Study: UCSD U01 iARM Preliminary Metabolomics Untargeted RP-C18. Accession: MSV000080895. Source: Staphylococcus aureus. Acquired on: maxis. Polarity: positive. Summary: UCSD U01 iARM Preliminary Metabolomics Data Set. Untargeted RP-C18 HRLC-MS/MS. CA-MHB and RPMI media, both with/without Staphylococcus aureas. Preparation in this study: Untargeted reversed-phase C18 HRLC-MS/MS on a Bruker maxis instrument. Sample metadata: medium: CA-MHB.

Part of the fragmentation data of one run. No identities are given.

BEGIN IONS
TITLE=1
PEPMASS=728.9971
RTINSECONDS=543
87.049 13
99.092 9
117.092 13
146.091 9
175.134 13
186.119 11
205.051 10
244.779 12
255.160 9
288.064 11
291.217 9
350.275 9
371.320 10
380.760 11
389.244 9
398.971 10
573.644 9
603.411 9
609.315 9
706.115 12
727.484 35
728.999 100
END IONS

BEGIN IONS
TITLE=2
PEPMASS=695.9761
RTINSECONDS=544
87.046 100
115.077 24
116.086 10
117.093 19
145.088 28
190.903 11
203.127 55
229.149 11
233.175 11
261.171 23
319.217 23
341.196 14
349.254 20
359.214 12
417.138 10
429.287 12
487.314 15
533.329 16
611.388 17
675.448 27
675.947 15
676.465 11
END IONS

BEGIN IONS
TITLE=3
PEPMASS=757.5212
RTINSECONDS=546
109.843 3
117.092 20
118.097 4
157.127 3
175.135 8
176.138 4
211.133 3
215.152 5
233.175 6
244.165 3
255.159 5
273.190 3
331.216 3
447.291 3
545.376 3
561.364 3
580.641 3
604.408 4
636.383 3
680.467 4
738.555 2
757.519 100
END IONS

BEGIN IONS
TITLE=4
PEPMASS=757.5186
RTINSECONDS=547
115.076 3
117.094 5
146.091 2
175.135 7
186.126 6
215.146 3
233.175 9
234.181 3
273.186 3
291.215 3
302.205 2
331.213 4
342.918 2
389.244 2
503.329 3
505.329 3
561.353 2
563.374 2
679.461 2
737.500 2
755.948 2
757.518 100
END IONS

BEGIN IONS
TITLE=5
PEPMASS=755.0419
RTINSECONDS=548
115.078 20
117.093 93
157.119 20
175.132 100
186.122 23
204.161 18
233.175 35
234.178 18
255.157 17
291.213 19
313.204 27
331.210 16
344.183 16
371.159 18
371.241 17
389.254 16
407.308 30
447.297 17
487.330 20
545.365 22
563.392 17
611.879 17
END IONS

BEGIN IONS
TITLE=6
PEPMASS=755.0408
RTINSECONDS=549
99.082 30
101.099 17
107.972 19
108.090 26
117.092 100
157.097 20
170.034 19
175.134 64
186.122 23
214.139 19
233.178 33
255.160 19
284.812 28
313.196 23
371.239 23
389.254 26
447.295 19
505.337 21
563.383 21
621.413 22
698.443 19
738.492 20
END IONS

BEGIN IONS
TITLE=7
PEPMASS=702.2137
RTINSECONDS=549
167.056 11
223.063 54
225.041 19
267.001 8
281.050 16
285.009 35
287.009 11
297.082 19
299.063 48
301.058 15
303.018 13
341.019 9
355.069 100
356.070 39
357.066 17
359.028 57
360.028 21
371.098 23
429.086 37
430.094 10
698.957 10
699.459 10
END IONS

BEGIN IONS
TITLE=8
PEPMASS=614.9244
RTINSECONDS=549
80.057 68
87.048 46
97.069 65
107.968 73
113.967 43
115.077 41
117.092 42
149.044 43
157.126 43
162.891 43
198.024 44
204.061 40
222.098 43
354.252 46
416.994 41
429.281 41
472.745 41
588.874 42
594.400 95
594.900 100
604.842 49
612.919 60
END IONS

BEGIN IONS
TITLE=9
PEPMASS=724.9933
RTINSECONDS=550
87.045 100
99.083 16
117.092 23
146.088 16
148.002 16
175.129 23
184.886 20
200.119 16
203.128 52
233.173 22
261.166 24
313.191 20
341.194 16
381.248 16
429.280 18
446.709 16
533.335 18
682.459 16
704.469 45
704.962 41
705.961 27
721.499 19
END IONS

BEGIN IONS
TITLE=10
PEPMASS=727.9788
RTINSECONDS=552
87.047 14
115.080 4
145.087 4
203.128 5
229.142 4
261.170 4
341.192 3
359.204 3
417.251 6
457.296 3
473.273 3
475.292 3
533.335 4
591.380 6
631.404 3
675.941 4
704.469 13
704.978 9
705.475 7
706.496 4
707.458 5
727.978 100
END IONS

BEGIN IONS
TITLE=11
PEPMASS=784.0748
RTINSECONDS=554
101.073 18
110.107 19
115.077 49
117.093 96
157.107 18
175.136 100
186.122 45
195.004 25
203.135 22
204.153 30
215.146 40
233.178 91
234.179 20
291.221 27
313.202 38
371.246 23
389.259 18
429.286 28
562.371 31
593.561 25
661.438 19
684.451 18
END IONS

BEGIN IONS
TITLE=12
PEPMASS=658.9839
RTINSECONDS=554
99.082 40
101.071 34
101.105 38
107.077 33
115.075 35
117.093 70
157.126 75
158.966 31
188.115 31
212.157 34
277.190 34
295.191 32
299.080 31
362.245 33
371.247 100
383.260 31
407.785 41
429.289 48
506.356 34
516.258 31
545.371 38
563.381 33
END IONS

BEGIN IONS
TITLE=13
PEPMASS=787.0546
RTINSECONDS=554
80.950 3
115.078 3
117.093 13
175.136 8
186.125 10
190.906 4
195.005 8
197.116 4
198.863 4
233.181 4
255.161 4
282.829 3
313.200 5
389.256 3
429.290 4
487.329 6
561.386 4
661.468 4
679.464 3
785.388 3
785.537 10
787.052 100
END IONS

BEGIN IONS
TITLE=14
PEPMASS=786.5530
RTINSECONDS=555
115.079 5
117.093 16
157.107 6
175.136 14
186.127 10
195.004 7
197.010 4
215.154 3
233.177 9
243.140 3
286.142 3
291.222 4
314.206 3
371.243 3
505.337 4
545.377 7
621.419 3
661.460 3
719.497 3
737.499 3
783.552 3
786.550 100
END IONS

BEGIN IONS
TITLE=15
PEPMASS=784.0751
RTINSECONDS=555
81.079 17
87.048 29
102.076 18
116.090 17
117.094 100
118.098 20
175.137 83
186.126 22
195.005 29
215.153 29
233.179 62
255.168 18
291.218 22
313.205 25
331.214 31
349.265 18
369.801 18
430.299 17
447.301 49
487.329 22
593.561 18
737.511 20
END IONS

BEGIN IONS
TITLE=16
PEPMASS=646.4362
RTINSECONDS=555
85.103 11
86.956 8
87.048 8
99.086 9
102.072 9
104.054 9
124.083 8
133.085 9
157.125 13
177.126 9
206.911 8
359.207 9
380.254 10
429.299 9
501.336 11
507.569 8
518.189 8
544.030 9
594.413 8
623.429 19
623.938 12
646.434 100
END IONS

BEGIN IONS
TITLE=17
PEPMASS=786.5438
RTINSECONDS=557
98.852 4
115.080 4
117.093 14
157.105 8
165.102 4
175.135 8
186.128 7
194.126 4
195.004 9
196.011 4
198.863 4
208.138 4
233.147 4
255.209 4
389.259 4
454.904 4
503.325 6
564.388 6
661.444 4
679.452 4
756.500 9
786.543 100
END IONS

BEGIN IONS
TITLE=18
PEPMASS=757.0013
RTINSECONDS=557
87.046 16
117.096 4
145.086 6
200.117 4
203.128 15
216.962 4
233.176 5
261.170 6
284.826 4
291.205 4
313.197 6
320.227 5
359.210 6
417.251 4
429.285 6
591.382 6
631.402 5
733.242 5
733.488 8
733.989 12
734.997 4
756.996 100
END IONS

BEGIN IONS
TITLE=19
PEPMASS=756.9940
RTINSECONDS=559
87.046 25
101.097 3
115.074 4
177.128 3
200.122 9
203.125 13
239.948 3
255.160 3
261.166 3
401.237 3
417.248 4
458.285 3
475.289 5
525.355 3
533.333 3
589.361 3
591.369 5
675.459 3
707.446 4
733.486 10
733.992 7
756.994 100
END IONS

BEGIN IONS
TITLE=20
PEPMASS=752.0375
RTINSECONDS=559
87.046 100
117.092 40
145.087 32
175.130 18
200.124 36
200.865 18
203.129 57
233.175 21
261.171 42
341.189 29
359.199 18
417.243 25
457.091 14
475.294 20
515.312 16
533.334 16
573.357 21
591.368 15
647.396 15
650.423 17
733.498 17
749.500 16
END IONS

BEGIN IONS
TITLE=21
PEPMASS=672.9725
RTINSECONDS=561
80.949 29
99.082 42
101.094 31
102.073 31
132.992 35
133.109 31
139.075 41
157.125 100
158.125 29
177.802 28
190.122 30
196.097 30
203.125 32
234.177 39
295.188 28
364.990 29
468.315 35
528.749 28
647.931 32
649.414 32
652.446 94
669.427 63
END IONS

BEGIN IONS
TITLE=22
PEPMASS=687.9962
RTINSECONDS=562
82.949 74
112.053 71
157.123 100
176.067 52
184.893 63
190.904 70
206.169 62
215.162 70
228.815 71
233.181 91
234.177 72
264.185 67
287.947 52
340.780 59
369.803 61
371.237 94
411.261 52
419.282 60
583.392 52
669.439 85
685.445 62
686.446 68
END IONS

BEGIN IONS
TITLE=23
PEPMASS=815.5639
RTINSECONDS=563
87.048 6
99.083 4
115.075 6
117.093 6
157.102 3
175.134 22
186.123 5
196.863 3
215.142 10
233.175 6
234.176 5
255.158 4
311.216 4
313.196 9
319.047 3
363.222 3
389.252 4
447.292 4
704.909 4
738.502 7
786.000 4
815.566 100
END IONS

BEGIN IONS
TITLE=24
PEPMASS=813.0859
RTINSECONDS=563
87.043 17
99.082 35
117.092 97
118.106 16
175.134 100
186.127 32
190.899 22
215.147 28
216.927 16
233.175 63
233.203 16
273.185 16
291.218 23
292.216 22
313.202 42
389.254 35
445.284 20
447.287 18
505.333 35
613.920 16
737.639 15
785.520 17
END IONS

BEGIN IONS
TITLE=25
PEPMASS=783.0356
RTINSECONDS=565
87.047 100
118.097 20
145.091 13
175.132 15
200.122 30
203.128 52
229.139 12
233.174 20
261.170 21
285.207 11
287.181 15
319.211 13
399.238 15
457.275 29
475.286 12
476.290 15
533.333 25
591.361 13
689.441 17
762.507 34
763.019 18
765.492 17
END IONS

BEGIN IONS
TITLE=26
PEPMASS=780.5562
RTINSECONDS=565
87.047 100
91.984 18
115.077 23
117.091 54
145.083 21
157.123 23
175.133 32
200.121 26
203.127 61
229.142 23
233.176 26
261.168 19
284.819 18
291.218 22
293.140 16
319.210 21
359.201 30
417.249 39
475.287 20
515.315 19
534.343 21
591.360 23
END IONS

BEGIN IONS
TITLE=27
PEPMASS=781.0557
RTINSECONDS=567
83.091 17
87.047 100
117.092 27
145.088 22
203.128 60
255.163 23
261.170 19
279.175 19
300.066 22
319.206 21
342.770 20
355.066 24
357.062 16
359.019 18
361.023 29
417.238 18
430.085 23
475.285 31
593.538 15
649.409 15
762.518 21
765.497 22
END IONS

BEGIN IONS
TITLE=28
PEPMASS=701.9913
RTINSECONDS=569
99.081 31
117.093 66
146.098 30
157.121 93
158.126 49
169.115 33
177.118 41
184.892 55
190.916 30
195.004 38
199.132 32
239.160 35
296.762 31
339.151 44
402.724 33
537.370 31
675.959 38
681.464 100
698.454 47
698.953 91
699.475 70
699.955 31
END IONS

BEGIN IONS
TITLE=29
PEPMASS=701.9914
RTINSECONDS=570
81.074 44
146.100 50
157.124 100
203.125 47
235.168 32
255.169 34
293.021 31
299.061 54
342.771 46
371.242 31
417.262 43
419.771 34
489.342 38
559.049 32
591.356 48
625.421 33
681.470 52
681.959 51
698.434 38
698.955 96
699.457 97
699.971 40
END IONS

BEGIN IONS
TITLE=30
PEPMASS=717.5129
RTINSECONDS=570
82.959 64
97.067 88
101.091 58
104.989 62
115.077 100
124.084 54
145.107 55
157.122 80
165.812 59
175.127 58
190.088 77
190.121 57
195.005 81
206.142 65
208.122 73
218.075 57
233.176 66
244.167 56
372.247 55
380.756 69
477.302 63
697.477 54
END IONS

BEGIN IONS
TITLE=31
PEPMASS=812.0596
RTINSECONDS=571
87.047 100
88.049 12
117.091 41
145.087 19
175.132 22
200.121 30
201.128 11
203.129 82
233.174 22
255.162 12
261.170 18
317.209 11
341.200 12
359.205 15
417.243 13
475.293 12
487.319 11
533.328 17
649.404 16
708.453 14
791.540 13
792.025 22
END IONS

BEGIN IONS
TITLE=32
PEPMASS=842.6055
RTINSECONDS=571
99.081 27
117.093 100
157.106 29
175.133 90
215.147 27
255.157 24
257.159 22
268.001 26
273.230 30
274.190 28
291.213 42
349.261 27
389.252 27
472.297 23
487.339 23
488.324 24
621.416 28
727.978 23
737.514 23
753.901 26
795.540 27
814.521 29
END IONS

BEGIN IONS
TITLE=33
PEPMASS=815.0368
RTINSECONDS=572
87.045 24
115.075 6
145.087 6
159.143 7
177.118 4
184.888 5
200.124 4
203.128 18
229.146 4
258.167 7
261.175 6
319.209 6
341.196 5
359.202 5
385.863 4
445.740 5
475.277 5
534.348 5
591.377 4
786.521 4
791.530 7
815.038 100
END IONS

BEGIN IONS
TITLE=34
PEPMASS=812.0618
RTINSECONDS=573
87.046 100
88.051 12
115.077 24
117.093 22
157.127 14
159.140 17
175.134 12
200.125 36
203.130 47
204.132 13
229.145 14
233.177 15
261.169 15
319.211 13
321.220 12
359.208 15
417.252 12
490.332 11
533.334 12
631.399 11
765.502 18
791.548 11
END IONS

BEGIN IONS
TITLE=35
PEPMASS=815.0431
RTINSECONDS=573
87.047 28
88.053 6
139.073 6
203.136 12
206.141 7
261.173 8
319.209 6
359.219 6
399.244 8
457.281 7
475.316 6
476.295 7
533.340 6
591.378 6
649.417 8
708.447 6
765.519 6
791.531 13
792.043 7
802.415 5
805.532 6
815.041 100
END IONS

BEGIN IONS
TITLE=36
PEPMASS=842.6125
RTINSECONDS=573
60.985 20
115.076 37
117.092 100
175.133 39
176.136 33
177.122 28
186.129 37
197.112 20
198.866 25
233.181 33
255.161 29
291.215 26
291.263 21
313.202 60
331.215 22
407.304 25
657.490 23
679.465 41
737.520 40
792.658 21
814.531 40
815.031 23
END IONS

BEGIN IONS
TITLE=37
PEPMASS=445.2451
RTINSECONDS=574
119.083 10
121.107 15
141.076 10
142.029 11
162.051 13
178.994 11
183.060 11
184.890 19
244.989 10
252.962 10
253.178 14
257.003 10
268.995 11
273.191 10
330.124 11
341.203 21
357.192 15
358.209 13
399.240 13
443.340 28
443.409 14
445.246 100
END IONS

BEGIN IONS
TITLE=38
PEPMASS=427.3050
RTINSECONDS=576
83.052 15
134.023 10
137.111 11
146.915 10
160.093 12
170.969 13
174.922 14
181.956 15
184.886 15
190.043 12
204.029 13
206.044 13
248.242 11
255.117 11
256.821 16
260.104 14
261.098 12
262.981 18
307.862 12
338.344 11
339.120 11
427.305 100
END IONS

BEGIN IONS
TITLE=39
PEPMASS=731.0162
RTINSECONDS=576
72.048 35
99.084 97
117.093 36
157.125 100
157.149 37
176.071 39
179.108 36
198.921 38
200.889 37
206.141 45
215.165 38
235.921 40
246.126 39
255.152 41
371.246 48
519.067 35
563.371 47
710.481 61
724.203 40
727.482 43
727.987 66
728.507 36
END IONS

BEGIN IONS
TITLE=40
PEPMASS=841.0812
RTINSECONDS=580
86.872 12
87.046 100
88.050 15
99.083 14
117.096 32
145.087 28
197.117 15
200.121 30
203.130 57
204.131 12
206.141 24
229.140 21
233.171 23
234.179 15
261.169 17
291.222 15
339.171 17
341.192 16
342.197 15
399.235 14
487.342 20
591.366 15
END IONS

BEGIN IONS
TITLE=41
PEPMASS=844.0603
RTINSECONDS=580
87.045 22
99.081 8
140.908 8
192.953 6
200.121 12
203.128 18
235.914 6
258.166 8
261.175 10
341.193 8
360.216 8
417.244 8
431.006 6
501.037 6
503.032 6
515.333 10
532.325 6
589.355 6
753.832 6
821.061 9
841.097 7
844.060 100
END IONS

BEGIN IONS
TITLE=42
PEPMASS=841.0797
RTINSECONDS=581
87.046 100
117.091 40
135.107 21
162.134 20
171.099 21
175.135 31
200.120 40
203.130 42
254.818 18
261.170 68
342.775 23
359.197 24
377.248 21
399.237 18
417.244 22
604.572 19
621.969 19
649.414 25
820.520 19
820.559 24
821.514 19
823.541 23
END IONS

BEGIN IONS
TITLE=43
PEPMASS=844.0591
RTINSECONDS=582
87.047 28
102.067 11
116.080 12
124.086 11
140.901 12
145.084 12
198.980 13
200.116 11
203.135 17
205.234 12
208.895 12
226.035 11
261.185 11
340.178 12
342.776 12
392.960 11
475.292 13
717.994 11
756.497 12
765.500 15
821.533 14
844.064 100
END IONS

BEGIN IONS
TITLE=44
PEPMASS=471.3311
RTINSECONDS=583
80.953 10
82.946 10
107.970 11
123.057 16
138.908 11
148.938 11
151.024 11
159.026 8
161.070 9
161.136 10
176.070 9
184.892 10
216.868 10
230.988 11
277.184 9
306.823 9
328.961 8
360.314 11
384.284 11
418.784 11
469.420 10
471.330 100
END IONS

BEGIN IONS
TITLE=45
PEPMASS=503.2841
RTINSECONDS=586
75.950 10
80.955 11
95.087 12
100.110 11
139.075 9
162.056 11
179.180 10
184.891 12
192.947 11
214.987 11
216.921 24
217.082 10
235.096 12
239.275 10
319.053 10
357.264 13
399.237 18
399.282 20
413.136 10
457.276 25
501.348 10
503.286 100
END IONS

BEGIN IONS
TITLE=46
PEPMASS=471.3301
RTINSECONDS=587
85.999 13
107.968 13
116.054 11
140.910 10
146.912 13
158.042 10
184.884 13
193.068 11
196.030 12
196.865 12
198.862 13
234.076 14
242.840 10
257.069 14
258.819 11
278.834 12
285.103 12
289.138 13
306.074 11
372.770 11
415.272 12
471.329 100
END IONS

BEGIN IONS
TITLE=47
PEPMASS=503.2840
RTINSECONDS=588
80.951 31
162.996 13
168.067 13
184.979 18
200.060 17
261.814 13
277.074 11
285.820 16
291.299 12
295.193 14
371.336 11
375.122 11
411.282 15
456.210 12
456.902 11
457.284 33
457.331 13
501.313 14
501.347 29
501.381 20
501.458 12
503.285 100
END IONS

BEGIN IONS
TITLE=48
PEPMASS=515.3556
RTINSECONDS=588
83.903 13
87.044 11
90.976 11
96.924 11
101.073 13
128.001 10
132.992 12
176.822 10
184.890 16
195.051 11
210.152 12
225.077 11
232.070 10
295.094 11
364.389 11
371.160 10
386.184 10
417.166 14
445.233 11
513.344 10
513.518 11
515.356 100
END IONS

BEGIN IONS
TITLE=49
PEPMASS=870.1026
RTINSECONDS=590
87.046 100
101.097 39
117.093 76
145.091 27
175.140 26
197.119 32
200.122 46
203.131 67
233.173 34
256.821 26
261.172 29
316.201 52
319.220 37
321.219 28
386.684 27
417.243 53
435.299 31
447.282 29
533.331 35
562.134 27
773.624 27
849.570 27
END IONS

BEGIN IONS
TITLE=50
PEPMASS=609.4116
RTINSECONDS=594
107.970 22
117.093 57
118.097 30
175.132 31
176.062 23
186.124 25
198.857 27
216.925 68
218.918 33
268.977 22
290.142 22
308.282 23
339.960 24
371.248 23
389.253 28
389.322 23
438.783 22
496.847 24
530.333 23
565.881 22
588.382 39
609.412 100
END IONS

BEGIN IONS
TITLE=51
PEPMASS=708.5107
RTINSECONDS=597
158.967 12
200.955 11
216.921 18
254.135 6
320.867 10
383.137 10
439.206 26
440.209 11
495.266 75
496.272 26
497.268 8
551.327 100
552.333 48
607.390 76
608.394 48
609.385 13
663.455 49
664.457 41
665.460 17
686.431 7
705.458 10
706.150 8
END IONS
